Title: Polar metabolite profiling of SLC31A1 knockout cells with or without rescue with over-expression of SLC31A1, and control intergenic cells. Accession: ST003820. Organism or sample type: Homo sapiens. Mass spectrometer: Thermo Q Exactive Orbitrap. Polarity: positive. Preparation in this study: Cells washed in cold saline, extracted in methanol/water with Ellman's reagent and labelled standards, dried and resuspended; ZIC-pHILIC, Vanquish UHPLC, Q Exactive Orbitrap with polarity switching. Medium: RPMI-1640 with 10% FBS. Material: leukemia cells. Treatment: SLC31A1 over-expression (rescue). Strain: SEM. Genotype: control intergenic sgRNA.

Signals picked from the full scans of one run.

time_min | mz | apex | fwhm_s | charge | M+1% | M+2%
0.09 | 173.081 | 4.4e6 | 9 | - | - | -
0.12 | 217.107 | 2.9e7 | 9 | 1 | 10 | -
0.12 | 98.071 | 1.5e7 | 9 | 1 | 4 | -
0.12 | 234.134 | 4.1e6 | 9 | 1 | 14 | -
0.14 | 124.087 | 2.2e8 | 9 | 1 | 7 | -
0.14 | 123.079 | 1.4e7 | 6 | 1 | 11 | 15
0.14 | 161.082 | 8.5e6 | 6 | - | - | -
0.14 | 179.093 | 7.1e6 | 6 | - | - | -
0.14 | 166.109 | 6.8e6 | 6 | - | - | -
0.14 | 178.109 | 5.8e6 | 6 | - | - | -
0.14 | 149.082 | 4.7e6 | 6 | - | - | -
0.19 | 87.092 | 1.6e7 | 10 | - | - | -
0.19 | 85.076 | 1.2e7 | 7 | - | - | -
0.19 | 103.087 | 9.6e6 | 9 | - | - | -
0.19 | 111.092 | 9.3e6 | 4 | - | - | -
0.19 | 126.103 | 8.6e6 | 6 | - | - | -
0.19 | 101.071 | 5.4e6 | 6 | - | - | -
0.19 | 113.107 | 4.5e6 | 6 | - | - | -
0.19 | 102.091 | 4.0e6 | 6 | - | - | -
0.21 | 144.982 | 1.5e7 | 28 | - | - | -
0.21 | 146.154 | 1.3e7 | 25 | - | - | -
0.21 | 102.128 | 7.4e6 | 18 | - | - | -
0.21 | 130.159 | 7.2e6 | 22 | - | - | -
0.21 | 97.076 | 6.8e6 | 19 | - | - | -
0.21 | 207.018 | 4.5e6 | 17 | - | - | -
0.21 | 74.097 | 3.9e6 | 20 | - | - | -
0.21 | 432.115 | 3.9e6 | 29 | - | - | -
0.24 | 284.197 | 4.3e7 | 23 | 1 | 15 | -
0.24 | 428.276 | 2.5e7 | 25 | 1 | 22 | 4
0.29 | 104.071 | 4.9e7 | 9 | - | - | -
0.29 | 285.181 | 6.4e6 | 49 | 1 | 15 | -
0.29 | 286.213 | 5.6e6 | 22 | 1 | 13 | -
0.29 | 114.091 | 4.6e6 | 92 | - | - | -
0.29 | 358.234 | 4.4e6 | 25 | 1 | 21 | -
0.29 | 90.091 | 4.1e6 | 91 | - | - | -
0.31 | 240.171 | 1.4e7 | 119 | - | - | -
0.31 | 377.244 | 4.1e6 | 23 | 1 | 25 | -
0.31 | 361.212 | 4.0e6 | 99 | - | - | -
0.33 | 237.124 | 5.2e6 | 88 | - | - | -
0.33 | 399.213 | 4.1e6 | 118 | - | - | -
0.46 | 104.071 | 6.4e7 | 13 | - | - | -
0.48 | 125.107 | 4.7e6 | 91 | - | - | -
0.58 | 151.087 | 5.9e6 | 89 | 1 | 12 | -
0.58 | 228.123 | 5.6e6 | 116 | - | - | -
0.58 | 313.190 | 4.2e6 | 89 | - | - | -
0.67 | 104.071 | 7.0e7 | 7 | 1 | 5 | 1
0.67 | 332.186 | 1.8e7 | 89 | 1 | 24 | -
0.67 | 112.087 | 6.7e6 | 88 | 1 | 6 | -
0.67 | 127.087 | 4.9e6 | 91 | - | - | -
0.70 | 190.107 | 5.5e7 | 92 | - | - | -
0.70 | 83.060 | 8.3e6 | 72 | 1 | 6 | -
0.70 | 261.121 | 7.4e6 | 89 | - | - | -
0.70 | 242.158 | 5.5e6 | 89 | 1 | 9 | -
0.82 | 241.155 | 3.8e7 | 91 | - | - | -
0.82 | 86.060 | 6.3e6 | 94 | 1 | 7 | -
0.82 | 191.111 | 5.4e6 | 91 | - | - | -
0.82 | 264.160 | 4.6e6 | 89 | - | - | -
0.84 | 104.071 | 7.1e7 | 15 | - | - | -
0.84 | 342.203 | 2.6e7 | 88 | 1 | 19 | -
0.84 | 256.166 | 7.5e6 | 118 | - | - | -
0.87 | 409.245 | 9.4e6 | 116 | - | - | -
1.07 | 104.071 | 7.5e7 | 22 | - | - | -
1.12 | 212.095 | 3.9e8 | 93 | - | - | -
1.12 | 171.113 | 2.4e8 | 116 | 1 | 9 | -
1.12 | 239.139 | 2.1e8 | 119 | 1 | 13 | -
1.12 | 194.085 | 3.8e7 | 90 | - | - | -
1.12 | 214.091 | 1.8e7 | 91 | - | - | -
1.12 | 194.118 | 1.1e7 | 116 | 1 | 14 | -
1.12 | 234.077 | 9.5e6 | 83 | - | - | -
1.12 | 401.196 | 5.0e6 | 79 | 1 | 17 | -
1.12 | 382.201 | 4.6e6 | 82 | - | - | -
1.12 | 423.183 | 4.5e6 | 82 | - | - | -
1.33 | 213.098 | 3.0e7 | 93 | - | - | -
1.46 | 83.060 | 8.0e6 | 46 | 1 | 5 | -
1.49 | 315.159 | 4.0e6 | 77 | - | - | -
1.52 | 104.071 | 7.2e7 | 24 | - | - | -
1.52 | 262.144 | 3.8e6 | 119 | 1 | 17 | -
1.57 | 306.181 | 1.2e7 | 115 | 1 | 19 | -
1.57 | 394.190 | 5.8e6 | 97 | - | - | -
1.62 | 406.223 | 4.0e6 | 100 | 1 | 28 | -
1.65 | 486.282 | 1.7e7 | 91 | 1 | 25 | 4
1.65 | 370.234 | 5.9e6 | 97 | 1 | 22 | -
1.65 | 904.592 | 5.6e6 | 17 | 1 | 53 | -
1.65 | 902.396 | 5.3e6 | 11 | 1 | 70 | -
1.68 | 750.542 | 5.1e6 | 22 | 1 | 48 | -
1.70 | 808.586 | 4.0e7 | 21 | 1 | 50 | -
1.70 | 832.586 | 2.2e7 | 17 | 1 | 50 | -
1.70 | 782.570 | 2.2e7 | 21 | 1 | 52 | -
1.70 | 772.585 | 9.2e6 | 22 | 1 | 57 | -
1.70 | 84.508 | 7.3e6 | 21 | - | - | -
1.70 | 780.555 | 6.9e6 | 17 | 1 | 60 | -
1.70 | 84.507 | 5.4e6 | 11 | - | - | -
1.70 | 353.207 | 4.5e6 | 96 | 1 | 22 | -
1.73 | 786.601 | 1.4e8 | 22 | 1 | 48 | -
1.73 | 732.555 | 8.5e7 | 21 | 1 | 45 | -
1.73 | 758.570 | 5.8e7 | 21 | 1 | 48 | -
1.73 | 810.601 | 4.4e7 | 21 | 1 | 46 | -
1.73 | 784.586 | 2.8e7 | 22 | 1 | 50 | -
1.73 | 834.601 | 2.4e7 | 19 | 1 | 59 | -
1.73 | 806.570 | 2.4e7 | 19 | 1 | 52 | -
1.73 | 730.539 | 9.7e6 | 17 | 1 | 42 | -
1.73 | 796.621 | 6.9e6 | 22 | 1 | 54 | -
1.73 | 756.555 | 5.7e6 | 17 | 1 | 51 | -
1.73 | 766.537 | 5.7e6 | 21 | 1 | 43 | -
1.73 | 704.526 | 5.1e6 | 17 | - | - | -
1.73 | 391.284 | 5.0e6 | 14 | 1 | 23 | -
1.73 | 87.400 | 4.5e6 | 21 | - | - | -
1.73 | 553.324 | 3.9e6 | 19 | 1 | 26 | -
1.75 | 706.539 | 2.0e7 | 21 | 1 | 42 | 10
1.75 | 812.616 | 2.0e7 | 21 | 1 | 45 | -
1.75 | 814.632 | 1.1e7 | 25 | - | - | -
1.75 | 794.606 | 6.9e6 | 21 | 1 | 49 | -
1.75 | 744.591 | 6.0e6 | 21 | 1 | 48 | -
1.75 | 769.557 | 4.7e6 | 25 | - | - | -
1.75 | 724.528 | 4.5e6 | 22 | 1 | 37 | -
1.78 | 400.244 | 7.4e7 | 22 | 1 | 21 | 3
1.78 | 383.218 | 3.7e7 | 21 | 1 | 22 | 4
1.78 | 365.207 | 3.0e7 | 21 | 1 | 19 | -
1.78 | 790.564 | 5.4e6 | 22 | 1 | 40 | 100
1.78 | 768.591 | 5.1e6 | 21 | 1 | 45 | -
1.81 | 744.554 | 7.9e6 | 28 | 1 | 54 | -
1.83 | 760.586 | 2.2e8 | 22 | 1 | 49 | 13
1.83 | 788.616 | 1.0e8 | 25 | 1 | 44 | 14
1.83 | 393.286 | 8.2e7 | 16 | 1 | 23 | 3
1.83 | 703.576 | 5.4e7 | 21 | 1 | 47 | 12
1.83 | 376.260 | 2.6e7 | 16 | 1 | 22 | -
1.83 | 734.569 | 2.3e7 | 22 | 1 | 45 | 10
1.83 | 193.134 | 1.3e7 | 118 | 1 | 14 | -
1.83 | 718.575 | 1.0e7 | 21 | 1 | 53 | 25
1.83 | 774.601 | 1.0e7 | 22 | 1 | 50 | 11
1.83 | 768.554 | 8.1e6 | 28 | - | - | -
1.83 | 84.509 | 7.2e6 | 16 | - | - | -
1.83 | 752.559 | 6.5e6 | 30 | 1 | 47 | -
1.83 | 184.073 | 5.8e6 | 22 | - | - | -
1.83 | 352.160 | 5.0e6 | 13 | - | - | -
1.83 | 701.558 | 4.9e6 | 17 | 1 | 45 | -
1.83 | 297.160 | 4.4e6 | 16 | 1 | 26 | -
1.83 | 421.318 | 4.2e6 | 16 | 1 | 23 | -
1.86 | 163.075 | 1.8e7 | 19 | 1 | 9 | -
1.86 | 746.570 | 1.7e7 | 22 | 1 | 45 | -
1.86 | 746.606 | 1.4e7 | 24 | 1 | 48 | 18
1.86 | 477.271 | 1.1e7 | 43 | 1 | 30 | -
1.86 | 343.154 | 1.1e7 | 16 | 1 | 23 | -
1.86 | 774.638 | 5.5e6 | 22 | 1 | 45 | -
1.86 | 815.636 | 5.2e6 | 22 | 1 | 59 | 27
1.86 | 772.622 | 5.0e6 | 22 | 1 | 48 | -
1.86 | 813.684 | 4.8e6 | 27 | 1 | 58 | 22
1.86 | 474.010 | 3.8e6 | 13 | - | - | -
1.91 | 149.060 | 8.2e7 | 14 | 1 | 10 | -
1.91 | 315.123 | 3.8e7 | 16 | 1 | 20 | 2
1.91 | 332.149 | 3.7e7 | 16 | 1 | 21 | -
1.91 | 366.285 | 3.0e7 | 13 | 1 | 20 | -
1.91 | 360.181 | 6.7e6 | 21 | - | - | -
1.91 | 311.185 | 4.4e6 | 9 | - | - | -
1.91 | 105.033 | 4.1e6 | 16 | - | - | -
1.94 | 320.243 | 1.2e7 | 13 | 1 | 15 | -
1.94 | 218.139 | 7.0e6 | 11 | - | - | -
1.94 | 524.372 | 7.0e6 | 19 | 1 | 33 | -
1.94 | 118.065 | 6.5e6 | 16 | - | - | -
1.94 | 316.212 | 4.8e6 | 13 | - | - | -
1.94 | 336.181 | 4.7e6 | 19 | 1 | 22 | -
1.97 | 257.150 | 1.6e7 | 19 | 1 | 13 | -
1.97 | 496.340 | 5.0e6 | 17 | 1 | 26 | -
2.02 | 228.196 | 9.9e6 | 14 | 1 | 15 | -
2.02 | 152.107 | 5.1e6 | 13 | - | - | -
2.02 | 416.239 | 4.1e6 | 16 | - | - | -
2.04 | 335.106 | 3.7e7 | 8 | 1 | 19 | 4
2.04 | 313.176 | 2.6e7 | 116 | 1 | 14 | -
2.04 | 160.043 | 2.4e7 | 8 | 1 | 7 | 4
2.04 | 264.079 | 1.1e7 | 11 | 1 | 16 | 36
2.04 | 176.071 | 1.1e7 | 8 | 1 | 12 | -
2.04 | 438.170 | 8.6e6 | 8 | 1 | 23 | -
2.04 | 361.184 | 7.5e6 | 11 | 1 | 13 | -
2.04 | 251.185 | 6.7e6 | 8 | - | - | -
2.04 | 329.157 | 6.3e6 | 10 | - | - | -
2.04 | 245.124 | 5.9e6 | 13 | - | - | -
2.04 | 202.119 | 5.8e6 | 13 | - | - | -
2.04 | 243.109 | 5.8e6 | 10 | - | - | -
2.04 | 250.988 | 5.3e6 | 10 | - | - | -
2.04 | 327.141 | 4.9e6 | 10 | - | - | -
2.07 | 274.201 | 3.7e8 | 10 | 1 | 15 | 1
2.07 | 170.118 | 1.5e8 | 10 | 1 | 10 | -
2.07 | 242.175 | 6.0e7 | 10 | 1 | 13 | -
2.07 | 104.071 | 5.0e7 | 16 | - | - | -
2.07 | 297.131 | 7.8e6 | 10 | - | - | -
2.07 | 413.190 | 4.9e6 | 13 | - | - | -
2.07 | 432.281 | 4.1e6 | 10 | - | - | -
2.07 | 359.168 | 4.0e6 | 13 | - | - | -
2.10 | 226.180 | 1.3e7 | 6 | 1 | 13 | -
2.10 | 244.191 | 9.9e6 | 6 | - | - | -
2.10 | 401.189 | 5.0e6 | 8 | - | - | -
2.10 | 388.254 | 4.6e6 | 6 | - | - | -
2.12 | 228.159 | 1.4e8 | 10 | 1 | 13 | -
2.12 | 459.068 | 1.6e7 | 6 | 1 | 21 | -
2.12 | 344.228 | 7.1e6 | 6 | - | - | -
2.12 | 233.124 | 5.0e6 | 11 | - | - | -
2.12 | 199.083 | 4.6e6 | 14 | - | - | -
2.18 | 98.071 | 5.4e7 | 6 | - | - | -
2.18 | 103.086 | 1.5e7 | 10 | - | - | -
2.18 | 112.087 | 1.4e7 | 6 | - | - | -
2.18 | 87.092 | 1.4e7 | 6 | - | - | -
2.18 | 265.166 | 1.2e7 | 6 | - | - | -
2.18 | 169.072 | 9.5e6 | 11 | - | - | -
2.18 | 128.118 | 8.9e6 | 6 | - | - | -
2.18 | 253.104 | 7.1e6 | 10 | - | - | -
2.18 | 285.131 | 6.0e6 | 13 | - | - | -
2.18 | 126.066 | 5.8e6 | 14 | - | - | -
2.18 | 81.045 | 5.5e6 | 13 | - | - | -
2.18 | 300.201 | 4.8e6 | 8 | - | - | -
2.18 | 294.054 | 4.3e6 | 6 | - | - | -
2.18 | 231.109 | 4.1e6 | 8 | - | - | -
2.23 | 135.079 | 4.3e6 | 11 | - | - | -
2.26 | 124.087 | 1.7e8 | 16 | 1 | 6 | 1
2.26 | 176.106 | 4.2e6 | 11 | - | - | -
2.29 | 239.139 | 1.2e8 | 6 | 1 | 13 | -
2.29 | 98.071 | 6.1e7 | 15 | - | - | -
2.29 | 284.197 | 8.3e6 | 5 | - | - | -
2.29 | 193.134 | 4.1e6 | 8 | - | - | -
2.29 | 265.166 | 3.8e6 | 5 | - | - | -
2.31 | 212.095 | 3.4e8 | 14 | 1 | 8 | 5
2.31 | 171.113 | 2.5e8 | 10 | 1 | 9 | -
2.31 | 190.107 | 5.2e7 | 10 | 1 | 8 | -
2.31 | 274.201 | 3.3e7 | 6 | 1 | 13 | -
2.31 | 228.159 | 3.2e7 | 6 | 1 | 12 | -
2.31 | 194.085 | 2.9e7 | 11 | 1 | 8 | -
2.31 | 192.159 | 2.0e7 | 10 | 1 | 9 | -
2.31 | 170.118 | 1.9e7 | 6 | 1 | 7 | -
2.31 | 195.123 | 1.8e7 | 14 | 1 | 8 | 7
2.31 | 394.190 | 1.2e7 | 10 | 1 | 19 | -
2.31 | 240.170 | 1.1e7 | 6 | - | - | -
2.31 | 342.202 | 9.5e6 | 6 | - | - | -
2.31 | 194.118 | 8.1e6 | 13 | - | - | -
2.31 | 242.175 | 6.2e6 | 6 | - | - | -
2.31 | 239.148 | 6.1e6 | 8 | - | - | -
2.31 | 125.107 | 5.6e6 | 8 | - | - | -
2.31 | 228.123 | 5.5e6 | 16 | - | - | -
2.31 | 787.605 | 4.9e6 | 14 | - | - | -
2.31 | 732.555 | 4.6e6 | 14 | 1 | 51 | -
2.31 | 257.149 | 4.4e6 | 10 | - | - | -
2.34 | 113.107 | 5.4e6 | 6 | - | - | -
2.39 | 760.586 | 1.8e7 | 14 | 1 | 47 | 15
2.39 | 788.617 | 1.2e7 | 14 | 1 | 48 | 12
2.39 | 786.602 | 9.8e6 | 14 | - | - | -
2.39 | 703.576 | 4.7e6 | 14 | 1 | 39 | 12
2.42 | 126.103 | 2.5e7 | 23 | - | - | -
2.42 | 114.091 | 5.0e6 | 13 | - | - | -
2.45 | 85.076 | 7.9e7 | 8 | - | - | -
2.45 | 103.087 | 4.0e7 | 18 | - | - | -
2.45 | 217.107 | 9.5e6 | 153 | - | - | -
2.47 | 87.092 | 2.2e7 | 42 | 1 | 5 | -
2.58 | 111.092 | 2.8e7 | 64 | 1 | 7 | -
2.58 | 128.118 | 2.8e7 | 75 | 1 | 6 | -
2.58 | 153.114 | 1.7e7 | 77 | - | - | -
2.58 | 110.071 | 1.2e7 | 42 | 1 | 6 | -
2.58 | 151.098 | 1.2e7 | 97 | 1 | 9 | -
2.58 | 137.082 | 7.0e6 | 78 | - | - | -
2.58 | 165.114 | 5.6e6 | 77 | - | - | -
2.58 | 178.109 | 4.8e6 | 97 | - | - | -
2.58 | 86.079 | 4.6e6 | 74 | - | - | -
2.58 | 192.124 | 4.2e6 | 77 | - | - | -
2.58 | 99.092 | 3.8e6 | 66 | - | - | -
2.61 | 122.071 | 1.2e7 | 97 | - | - | -
2.66 | 85.076 | 1.1e8 | 13 | - | - | -
2.66 | 103.087 | 5.0e7 | 6 | 1 | 4 | -
2.69 | 119.082 | 9.7e6 | 21 | 1 | 5 | -
2.69 | 172.133 | 5.3e6 | 22 | - | - | -
2.71 | 104.071 | 3.4e7 | 35 | - | - | -
2.71 | 157.072 | 6.1e6 | 14 | - | - | -
2.77 | 101.071 | 1.8e7 | 40 | 1 | 4 | -
2.77 | 73.076 | 1.4e7 | 5 | - | - | -
2.85 | 142.098 | 4.0e6 | 47 | - | - | -
2.87 | 90.091 | 4.5e6 | 10 | - | - | -
2.87 | 86.060 | 4.3e6 | 86 | - | - | -
2.90 | 130.098 | 4.1e6 | 50 | - | - | -
2.93 | 128.082 | 4.2e6 | 88 | - | - | -
2.96 | 100.076 | 6.6e6 | 21 | 1 | 7 | -
2.96 | 158.118 | 4.2e6 | 16 | - | - | -
3.01 | 250.201 | 9.4e6 | 14 | 1 | 11 | -
3.01 | 155.082 | 7.4e6 | 14 | - | - | -
3.01 | 123.055 | 4.4e6 | 5 | - | - | -
3.04 | 83.060 | 1.6e7 | 21 | 1 | 4 | 3
3.14 | 87.092 | 2.3e7 | 37 | - | - | -
3.14 | 130.098 | 5.5e6 | 29 | - | - | -
3.20 | 98.071 | 5.3e7 | 24 | 1 | 5 | -
3.20 | 125.090 | 8.8e6 | 19 | - | - | -
3.22 | 85.076 | 9.3e7 | 30 | - | - | -
3.22 | 113.071 | 2.2e7 | 6 | 1 | 7 | -
3.22 | 126.103 | 2.1e7 | 33 | - | - | -
3.22 | 97.076 | 9.9e6 | 18 | 1 | 5 | 27
3.22 | 83.060 | 9.8e6 | 25 | - | - | -
3.25 | 95.060 | 4.5e6 | 22 | - | - | -
3.27 | 232.154 | 1.4e7 | 22 | 1 | 11 | -
3.27 | 289.092 | 8.6e6 | 16 | - | - | -
3.30 | 127.039 | 4.6e6 | 10 | 1 | 9 | -
3.43 | 103.087 | 3.3e7 | 11 | - | - | -
3.43 | 97.076 | 6.2e6 | 11 | - | - | -
3.49 | 98.071 | 5.3e7 | 13 | - | - | -
3.49 | 599.058 | 7.5e6 | 21 | 1 | 30 | 15
3.51 | 532.016 | 4.1e6 | 25 | 1 | 24 | 17
3.54 | 118.123 | 8.3e6 | 14 | 1 | 7 | -
3.54 | 234.077 | 8.1e6 | 56 | - | - | -
3.54 | 145.072 | 6.6e6 | 14 | 1 | 4 | -
3.62 | 450.934 | 5.9e6 | 28 | 1 | 16 | 14
3.62 | 170.081 | 4.6e6 | 17 | 1 | 10 | -
3.67 | 143.082 | 1.5e7 | 16 | 1 | 7 | -
3.67 | 73.076 | 1.4e7 | 6 | - | - | -
3.67 | 97.076 | 1.0e7 | 5 | - | - | -
3.67 | 140.082 | 9.3e6 | 89 | 1 | 8 | -
3.67 | 137.082 | 6.8e6 | 11 | - | - | -
3.67 | 154.098 | 5.5e6 | 17 | - | - | -
3.67 | 155.093 | 4.7e6 | 9 | - | - | -
3.70 | 99.055 | 1.8e7 | 11 | 1 | 4 | -
3.72 | 97.076 | 6.6e6 | 22 | - | - | -
3.86 | 445.979 | 8.4e7 | 38 | 1 | 16 | 12
3.88 | 85.076 | 4.8e7 | 32 | - | - | -
3.88 | 128.118 | 1.8e7 | 65 | - | - | -
3.88 | 126.103 | 1.5e7 | 17 | - | - | -
3.88 | 125.090 | 8.4e6 | 11 | - | - | -
3.99 | 87.092 | 1.1e7 | 6 | - | - | -
4.04 | 99.055 | 6.3e6 | 17 | - | - | -
4.09 | 81.045 | 4.4e6 | 33 | - | - | -
4.12 | 97.076 | 1.0e7 | 8 | - | - | -
4.12 | 73.076 | 8.3e6 | 6 | - | - | -
4.15 | 98.071 | 5.3e7 | 8 | - | - | -
4.15 | 103.087 | 1.5e7 | 33 | - | - | -
4.15 | 87.092 | 1.3e7 | 9 | - | - | -
4.15 | 83.060 | 6.1e6 | 24 | - | - | -
4.20 | 143.082 | 8.4e6 | 24 | 1 | 8 | -
4.23 | 136.062 | 6.1e6 | 16 | 1 | 6 | -
4.23 | 83.060 | 5.9e6 | 6 | - | - | -
4.25 | 87.092 | 1.5e7 | 11 | - | - | -
4.28 | 255.044 | 1.2e7 | 14 | - | - | -
4.33 | 85.076 | 5.5e7 | 16 | - | - | -
4.38 | 255.043 | 1.9e7 | 6 | 1 | 10 | -
4.38 | 114.066 | 1.3e7 | 19 | 1 | 4 | -
4.38 | 137.082 | 6.9e6 | 47 | - | - | -
4.38 | 117.085 | 6.9e6 | 17 | 1 | 4 | -
4.41 | 110.071 | 9.1e6 | 28 | - | - | -
4.41 | 97.076 | 6.5e6 | 19 | - | - | -
4.41 | 83.060 | 6.4e6 | 16 | - | - | -
4.41 | 73.076 | 4.5e6 | 6 | - | - | -
4.44 | 481.049 | 4.8e7 | 54 | 1 | 21 | 8
4.44 | 87.092 | 1.2e7 | 16 | - | - | -
4.44 | 125.090 | 8.9e6 | 36 | - | - | -
4.46 | 129.066 | 1.1e7 | 19 | 1 | 5 | -
4.49 | 98.071 | 4.9e7 | 19 | - | - | -
4.75 | 85.076 | 4.2e7 | 30 | - | - | -
4.81 | 166.086 | 3.5e7 | 22 | 1 | 9 | -
4.81 | 176.114 | 3.4e7 | 24 | - | - | -
4.83 | 120.081 | 2.0e7 | 22 | 1 | 9 | -
4.83 | 129.105 | 1.7e7 | 22 | - | - | -
4.88 | 112.087 | 4.8e7 | 6 | 1 | 6 | -
4.88 | 255.044 | 4.0e7 | 6 | 1 | 9 | 4
4.88 | 111.092 | 2.9e7 | 8 | - | - | -
4.88 | 97.076 | 2.4e7 | 6 | 1 | 5 | -
4.88 | 73.076 | 2.3e7 | 6 | - | - | -
4.88 | 140.082 | 1.5e7 | 6 | 1 | 7 | -
4.88 | 154.098 | 1.4e7 | 6 | - | - | -
4.88 | 155.093 | 1.3e7 | 6 | - | - | -
4.88 | 137.082 | 1.3e7 | 6 | 1 | 5 | -
4.88 | 110.071 | 1.3e7 | 17 | - | - | -
4.88 | 136.087 | 1.1e7 | 6 | 1 | 6 | 6
4.88 | 103.087 | 1.0e7 | 14 | - | - | -
4.88 | 139.098 | 9.2e6 | 6 | - | - | -
4.88 | 127.087 | 9.1e6 | 6 | - | - | -
4.88 | 138.103 | 9.0e6 | 6 | 1 | 6 | -
4.88 | 113.071 | 8.9e6 | 6 | - | - | -
4.88 | 83.060 | 8.9e6 | 49 | - | - | -
4.88 | 115.087 | 8.5e6 | 6 | - | - | -
4.88 | 220.118 | 8.2e6 | 97 | - | - | -
4.88 | 168.113 | 8.1e6 | 6 | - | - | -
4.88 | 163.098 | 7.9e6 | 6 | 1 | 8 | 10
4.88 | 179.093 | 7.5e6 | 6 | - | - | -
4.88 | 181.108 | 7.3e6 | 6 | - | - | -
4.88 | 167.093 | 7.2e6 | 6 | - | - | -
4.88 | 152.082 | 7.0e6 | 6 | - | - | -
4.88 | 128.082 | 6.8e6 | 6 | - | - | -
4.88 | 193.109 | 6.7e6 | 6 | - | - | -
4.88 | 150.103 | 6.7e6 | 6 | - | - | -
4.88 | 170.092 | 6.5e6 | 6 | - | - | -
4.88 | 169.108 | 6.5e6 | 6 | - | - | -
4.88 | 241.064 | 6.4e6 | 6 | - | - | -
4.88 | 166.098 | 6.3e6 | 6 | - | - | -
4.88 | 126.066 | 6.2e6 | 6 | - | - | -
4.88 | 142.098 | 6.1e6 | 6 | - | - | -
4.88 | 129.102 | 6.1e6 | 6 | - | - | -
4.88 | 125.071 | 6.0e6 | 6 | - | - | -
4.88 | 156.077 | 5.6e6 | 6 | - | - | -
4.88 | 309.065 | 5.6e6 | 14 | - | - | -
4.88 | 130.098 | 5.5e6 | 6 | - | - | -
4.88 | 131.082 | 5.3e6 | 6 | - | - | -
4.88 | 117.066 | 5.2e6 | 6 | - | - | -
4.88 | 125.082 | 5.1e6 | 16 | - | - | -
4.88 | 101.107 | 5.0e6 | 6 | - | - | -
4.88 | 177.114 | 4.8e6 | 6 | - | - | -
4.88 | 114.066 | 4.8e6 | 6 | - | - | -
4.88 | 225.069 | 4.7e6 | 6 | - | - | -
4.88 | 184.108 | 4.6e6 | 8 | - | - | -
4.88 | 194.104 | 4.6e6 | 6 | - | - | -
4.88 | 140.118 | 4.5e6 | 6 | - | - | -
